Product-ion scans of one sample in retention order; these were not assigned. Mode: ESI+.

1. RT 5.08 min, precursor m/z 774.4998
215.1401 32
232.1664 36
296.1950 80
327.2021 57
381.2481 100
382.2482 33
412.2563 100
509.3088 41
511.3242 90
537.3372 34
610.3899 63
612.4041 97
622.3889 35
695.4417 75

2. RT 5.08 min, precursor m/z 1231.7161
146.9859 9
266.1090 10
349.2777 9
440.2628 15
465.2718 9
554.3115 10
571.0642 10
627.3080 9
744.0192 11
941.3264 10
952.2151 9
1073.8925 9
1167.7185 11
1231.7230 100

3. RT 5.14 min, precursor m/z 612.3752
128.0754 8
215.1766 56
245.0968 37
256.1295 100
257.1326 14
358.1786 68
359.1816 11
369.2133 74
370.2141 12
443.2318 69
444.2351 15
482.2979 38
483.3032 10
567.3492 14

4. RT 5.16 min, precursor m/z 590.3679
102.0958 53
130.0896 37
143.0888 31
148.0998 100
161.0982 24
173.1019 34
181.1035 35
195.1169 25
199.1140 25
201.1292 28
211.1112 26
213.1311 23
239.1447 38
255.1022 24

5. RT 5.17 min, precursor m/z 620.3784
148.1001 6
289.9411 6
331.9545 10
351.9586 7
393.9696 20
413.9762 14
415.9725 13
455.9853 20
457.9839 5
475.9938 19
477.9890 38
540.0058 100
541.0075 9
558.0164 35

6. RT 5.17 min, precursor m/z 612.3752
101.0767 9
215.1762 61
245.0958 35
256.1295 100
257.1322 12
358.1790 68
359.1802 10
369.2126 86
370.2143 19
443.2308 72
444.2364 17
482.2962 49
483.2991 12
567.3491 16

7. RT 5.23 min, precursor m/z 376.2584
125.0746 3
126.0590 3
208.1459 6
209.1296 26
218.1294 10
219.1125 4
275.1754 15
292.2015 35
293.1865 23
294.1902 3
302.1856 43
303.1872 7
358.2453 3
376.2578 100

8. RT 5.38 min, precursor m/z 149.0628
95.0390 6
95.0551 10
95.0861 4
107.0465 5
109.0834 4
111.0496 24
118.0833 5
121.0324 100
122.0365 5
123.0480 7
123.0895 4
124.0822 3

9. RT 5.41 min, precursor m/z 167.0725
95.0544 54
96.0594 7
103.0510 3
108.0599 3
110.0463 4
111.0485 7
115.0578 3
121.0336 100
122.0354 20
123.0477 36
123.0848 6
138.0567 4
149.0623 11
151.0794 11

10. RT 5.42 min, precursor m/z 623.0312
289.9437 6
331.9528 11
351.9606 8
393.9708 18
413.9761 15
415.9715 12
455.9876 20
457.9829 5
475.9927 21
477.9881 36
540.0056 99
541.0083 11
558.0164 31
623.0326 100

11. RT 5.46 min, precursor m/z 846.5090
286.1404 69
296.1960 43
381.2476 43
385.2075 31
399.2221 85
470.2610 53
484.2751 92
509.3118 50
594.3594 39
598.3918 62
612.4098 100
683.3738 67
684.3728 29
782.4435 31

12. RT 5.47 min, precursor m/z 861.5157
286.1387 42
296.1960 63
381.2473 52
399.2201 64
413.2377 37
484.2788 100
485.2787 35
498.2911 85
509.3077 43
612.4032 63
614.3902 49
697.3937 55
711.4005 56
796.4594 38

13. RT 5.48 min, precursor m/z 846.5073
286.1427 58
381.2472 39
385.2078 72
399.2307 42
470.2640 96
484.2764 100
498.2858 42
501.3401 37
580.3453 36
598.3920 94
599.3940 38
612.4015 64
683.3699 37
697.3898 62

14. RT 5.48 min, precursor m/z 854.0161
286.1424 24
296.1949 23
381.2499 41
399.2205 47
400.2259 23
413.2380 21
437.1911 100
470.2588 31
484.2753 73
498.2912 27
598.3975 29
612.4068 55
683.3726 28
697.3891 29

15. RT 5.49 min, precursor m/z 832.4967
296.1972 28
300.1537 38
381.2476 37
399.2243 24
413.2390 71
498.2944 28
512.3073 93
513.3087 34
523.3229 27
527.3181 100
528.3200 19
608.3764 30
625.3748 19
725.4253 40

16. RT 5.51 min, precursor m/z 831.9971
296.1963 33
300.1570 37
381.2489 57
412.2576 24
413.2396 59
498.2917 100
499.2962 29
512.3160 15
523.3248 19
527.3193 62
528.3223 21
608.3715 22
725.4224 39
754.4457 16

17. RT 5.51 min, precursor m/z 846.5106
296.1955 31
300.1549 33
381.2462 31
385.2067 39
399.2218 30
413.2388 34
484.2764 100
485.2796 37
498.2895 28
549.2974 37
598.3927 30
612.4067 51
697.3878 40
811.4950 29

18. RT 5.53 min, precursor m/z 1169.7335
183.1481 1
207.1365 1
318.3024 9
319.3000 4
409.2796 3
410.2828 2
437.2695 2
501.3434 2
550.3599 4
553.3328 1
635.4127 4
636.4186 5
645.4335 2
1169.7361 100

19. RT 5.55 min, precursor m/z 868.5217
286.1421 25
296.1956 38
300.1542 40
381.2514 45
399.2226 38
413.2398 49
484.2744 43
498.2932 100
499.2941 29
523.3257 25
608.3771 32
612.4044 48
614.3873 37
711.4017 40

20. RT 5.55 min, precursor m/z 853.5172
286.1396 54
296.1946 30
381.2505 47
385.2051 50
399.2216 74
400.2202 27
413.2414 27
470.2606 46
484.2749 100
498.2917 65
509.3083 48
598.3936 41
612.4087 85
697.3869 64

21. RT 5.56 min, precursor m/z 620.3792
287.9449 5
289.9431 5
331.9539 10
351.9585 8
393.9688 19
413.9750 13
415.9712 12
455.9853 16
457.9879 5
475.9919 21
477.9886 39
540.0052 100
541.0100 9
558.0162 36

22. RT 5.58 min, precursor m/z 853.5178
286.1397 41
381.2498 40
385.2044 36
399.2233 63
470.2613 60
484.2751 100
498.2913 60
509.3088 47
598.3920 45
612.4062 89
613.4087 28
683.3714 27
697.3892 62
711.4042 29

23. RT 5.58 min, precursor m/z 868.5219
286.1412 29
296.1958 33
300.1562 30
381.2489 32
399.2236 41
413.2392 30
484.2730 41
485.2791 20
498.2919 100
499.2937 27
509.3066 21
612.4055 22
634.3889 20
711.4030 30

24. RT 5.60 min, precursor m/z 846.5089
296.1974 34
381.2477 39
385.2061 46
470.2612 100
471.2602 35
509.3075 46
594.3629 59
598.3222 21
612.4081 84
613.4137 24
683.3730 83
684.3779 27
782.4443 37
825.5183 36

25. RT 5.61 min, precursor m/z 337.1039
123.1231 12
136.9368 5
165.1002 6
168.1019 6
170.9599 6
175.1483 7
179.0300 5
187.1093 8
206.1573 7
212.1422 6
309.1516 6
321.1508 5
335.2206 20
337.1013 100

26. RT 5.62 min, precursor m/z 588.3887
100.1196 24
102.0959 16
130.0905 19
148.1003 46
215.1771 100
216.1778 13
225.1623 14
235.1492 15
247.1811 14
253.1587 21
256.1288 18
275.1767 50
388.2582 38
501.3448 31

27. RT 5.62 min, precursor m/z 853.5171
296.1941 32
381.2492 49
385.2091 58
399.2229 30
470.2615 99
484.2775 41
498.2918 35
509.3058 31
608.3756 32
612.4081 100
613.4120 39
683.3720 64
711.4017 30
782.4429 32

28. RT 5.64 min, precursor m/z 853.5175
296.1967 30
381.2470 40
399.2229 31
470.2585 26
484.2763 100
485.2799 25
498.2916 32
509.3063 33
594.3611 25
612.4075 90
613.4109 32
697.3889 45
711.4023 25
825.5215 29

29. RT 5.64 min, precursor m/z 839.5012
286.1400 37
296.1945 26
381.2495 30
399.2213 70
484.2739 100
485.2805 21
509.3083 20
584.3748 24
598.3907 61
599.3953 16
612.4099 17
683.3735 32
697.3879 33
811.5013 15

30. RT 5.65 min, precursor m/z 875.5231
296.1946 35
300.1547 48
381.2485 37
399.2245 25
413.2387 69
484.2744 31
498.2902 73
512.3068 100
513.3091 24
608.3760 47
614.3888 50
634.3889 31
711.4017 38
725.4204 29

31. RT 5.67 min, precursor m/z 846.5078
286.1399 24
296.1981 26
300.1560 29
381.2491 37
399.2229 61
413.2424 25
484.2746 100
485.2771 27
509.3086 24
584.3774 40
598.3920 69
599.3956 26
697.3888 59
811.5042 25

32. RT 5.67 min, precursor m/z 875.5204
296.1978 26
300.1551 44
381.2495 32
399.2234 28
413.2379 58
484.2774 26
498.2914 100
499.2936 28
512.3065 45
608.3757 35
612.4024 24
614.3872 41
711.4031 31
725.4219 44

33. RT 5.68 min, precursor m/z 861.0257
286.1393 25
296.1961 23
381.2484 29
399.2233 49
484.2758 100
485.2807 27
523.3226 22
608.3749 31
612.4069 76
613.4108 28
697.3881 58
698.3931 22
796.4584 26
839.5338 30

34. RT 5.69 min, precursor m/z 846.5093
286.1388 51
296.1979 35
300.1578 47
381.2514 35
399.2252 81
413.2404 46
484.2747 100
485.2796 43
509.3070 37
598.3907 84
599.3981 38
697.3883 72
796.4594 42
811.5034 40

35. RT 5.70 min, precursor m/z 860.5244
286.1399 31
296.1961 26
381.2480 33
399.2231 52
484.2757 100
485.2775 23
498.2909 20
608.3757 27
612.4084 68
613.4109 23
697.3878 55
698.3928 20
796.4568 25
839.5373 28

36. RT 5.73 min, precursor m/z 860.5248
296.1967 47
381.2482 62
385.2073 57
399.2233 40
470.2597 66
484.2755 94
498.2930 44
509.3071 34
608.3779 42
612.4072 100
613.4116 35
697.3888 94
796.4594 34
839.5380 34

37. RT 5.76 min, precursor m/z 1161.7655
242.1137 6
355.1980 20
356.1989 4
409.2806 14
410.2816 4
454.2655 49
455.2690 14
468.2807 3
539.3182 100
540.3215 30
541.3220 5
553.3361 6
947.5950 6
948.5967 4

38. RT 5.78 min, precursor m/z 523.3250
102.0593 3
123.1176 2
125.0032 7
167.9818 3
184.0748 90
185.0782 9
213.1571 4
256.1302 5
257.1141 3
320.1972 4
461.2057 5
495.3307 5
496.3514 3
523.3247 100

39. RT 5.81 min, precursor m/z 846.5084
286.1397 35
296.1964 34
381.2486 44
399.2223 75
470.2611 35
484.2757 71
509.3083 50
594.3619 48
598.3915 42
612.4079 100
613.4115 36
683.3746 86
782.4433 43
825.5224 56

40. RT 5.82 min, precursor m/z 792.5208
184.0750 1
404.7463 1
405.2471 1
483.2468 1
520.3340 1
562.3171 1
647.4108 1
648.4097 1
762.5156 1
774.5049 2
775.5197 1
790.5042 1
792.5214 100

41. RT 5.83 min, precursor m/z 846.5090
286.1394 31
296.1966 32
381.2482 41
399.2228 67
484.2753 100
485.2802 27
509.3070 46
594.3618 40
612.4068 97
613.4099 30
683.3733 57
684.3754 18
782.4413 32
825.5207 35

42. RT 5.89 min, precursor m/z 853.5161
300.1552 39
381.2483 40
399.2235 31
413.2386 55
484.2754 62
498.2911 80
509.3073 40
594.3617 37
598.3903 34
612.4069 100
613.4099 37
697.3873 71
796.4571 31
825.5197 36

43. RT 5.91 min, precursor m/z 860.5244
296.1970 29
300.1549 43
381.2485 45
413.2390 63
484.2764 35
498.2919 71
523.3233 32
608.3771 47
612.4077 100
613.4114 32
697.3884 71
698.3912 27
796.4567 39
839.5373 48

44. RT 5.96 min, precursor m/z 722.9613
215.1762 21
256.1291 100
257.1313 13
298.1762 20
324.2264 30
355.1963 72
356.1992 14
369.2115 45
383.2279 49
384.2311 11
409.2794 50
440.2490 55
441.2517 14
454.2645 34

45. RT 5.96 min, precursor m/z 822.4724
128.0758 4
228.1345 4
256.1296 100
257.1314 13
313.1869 4
327.2021 6
355.1961 67
356.1976 15
369.2104 20
370.2044 7
383.2307 4
440.2502 36
441.2545 8
454.2632 15

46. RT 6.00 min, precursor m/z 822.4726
101.0756 4
128.0747 4
242.1496 3
256.1298 100
257.1301 12
284.1588 4
327.2025 4
341.2173 8
369.2120 81
370.2144 16
371.2191 3
454.2644 42
455.2671 10
456.2711 3

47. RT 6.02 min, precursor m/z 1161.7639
256.1293 7
355.1968 14
356.2003 3
409.2799 6
454.2651 37
455.2684 9
468.2809 2
539.3183 100
540.3212 30
541.3241 5
553.3341 7
862.5409 3
947.5946 13
948.5986 7

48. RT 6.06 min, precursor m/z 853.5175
296.1961 25
381.2485 33
399.2227 46
484.2753 100
485.2775 26
509.3070 42
594.3604 44
612.4061 85
613.4085 29
697.3868 84
698.3900 30
796.4551 36
825.5182 51
826.5234 22

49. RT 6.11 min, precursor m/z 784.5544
184.0752 32
255.1701 33
256.1731 6
282.1802 15
340.2584 39
341.2594 6
368.2529 100
369.2564 21
467.3208 63
468.3263 16
536.3433 26
537.3467 8
554.3556 17
649.4246 6

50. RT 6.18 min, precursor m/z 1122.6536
300.1543 11
399.2229 13
413.2382 23
498.2908 100
499.2944 25
626.3516 14
711.4045 82
712.4059 30
810.4717 38
811.4758 16
895.5264 60
896.5281 28
1037.6008 9
1122.6576 13

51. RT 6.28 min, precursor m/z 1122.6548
300.1548 23
413.2386 46
498.2911 100
499.2946 32
512.3071 36
626.3517 13
711.4037 85
712.4070 30
725.4193 14
810.4715 40
811.4738 16
895.5250 62
896.5306 32
1122.6547 14

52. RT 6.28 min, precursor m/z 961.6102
256.1297 50
257.1140 30
324.2271 18
356.1807 82
357.1842 13
369.2123 67
370.2131 15
409.2813 20
468.2796 71
469.2664 100
470.2691 25
553.3341 49
554.3188 67
555.3234 23

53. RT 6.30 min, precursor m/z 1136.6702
300.1557 14
413.2384 29
512.3068 100
513.3093 30
640.3668 9
725.4198 49
726.4208 20
824.4892 28
825.4902 11
909.5423 41
910.5459 23
911.5480 6
1051.6166 7
1136.6710 10

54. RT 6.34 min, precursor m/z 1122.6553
300.1560 16
413.2390 35
484.2768 16
498.2911 100
499.2942 30
626.3503 18
711.4045 36
712.4078 13
725.4184 55
726.4216 21
810.4719 15
824.4898 21
895.5260 22
909.5432 24

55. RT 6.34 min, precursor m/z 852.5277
270.1451 28
284.1595 20
296.1970 24
381.2492 37
383.2278 57
468.2805 100
469.2804 32
482.2965 22
496.3106 22
509.3076 29
608.3761 21
612.4076 75
613.4114 24
681.3925 39

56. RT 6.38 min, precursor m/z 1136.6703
300.1549 14
413.2391 31
498.2908 100
499.2948 27
626.3517 14
725.4198 85
726.4223 35
727.4254 7
824.4891 35
825.4912 16
909.5417 51
910.5460 25
911.5510 7
1136.6731 13

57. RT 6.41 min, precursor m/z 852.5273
284.1600 32
296.1969 23
381.2490 28
397.2424 46
482.2963 100
483.2985 30
509.3079 31
594.3636 32
612.4072 73
613.4108 23
695.4087 55
696.4124 22
794.4765 23
825.5206 36

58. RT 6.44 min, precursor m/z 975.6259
256.1293 63
257.1317 8
312.2278 3
324.2281 8
341.2173 5
369.2120 98
370.2158 20
409.2806 8
482.2961 100
483.2992 27
484.3036 4
567.3492 81
568.3524 25
569.3527 5

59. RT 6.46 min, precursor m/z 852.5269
270.1449 36
296.1963 33
381.2490 46
383.2279 77
468.2797 80
482.2964 100
509.3070 53
594.3604 52
612.4069 94
613.4103 32
695.4075 97
696.4114 33
794.4761 31
825.5203 57

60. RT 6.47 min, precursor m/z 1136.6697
300.1553 17
413.2384 42
484.2751 23
498.2901 29
512.3062 100
513.3086 31
711.4030 30
725.4180 25
739.4337 45
740.4365 16
838.5073 17
895.5310 17
909.5411 17
923.5594 22

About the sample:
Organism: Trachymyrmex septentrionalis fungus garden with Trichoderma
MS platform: impact
Preparation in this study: DCM:MeOH 2:1 extraction; UltiMate 3000 UPLC, Kinetex 1.7 um C18 column (50x2.1 mm), Maxis Q-TOF (Bruker) ESI positive MS/MS.
Run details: treatment: Trichoderma sp. JKS1921; extract: dichloromethane-methanol 2:1; material: fungus garden
Title: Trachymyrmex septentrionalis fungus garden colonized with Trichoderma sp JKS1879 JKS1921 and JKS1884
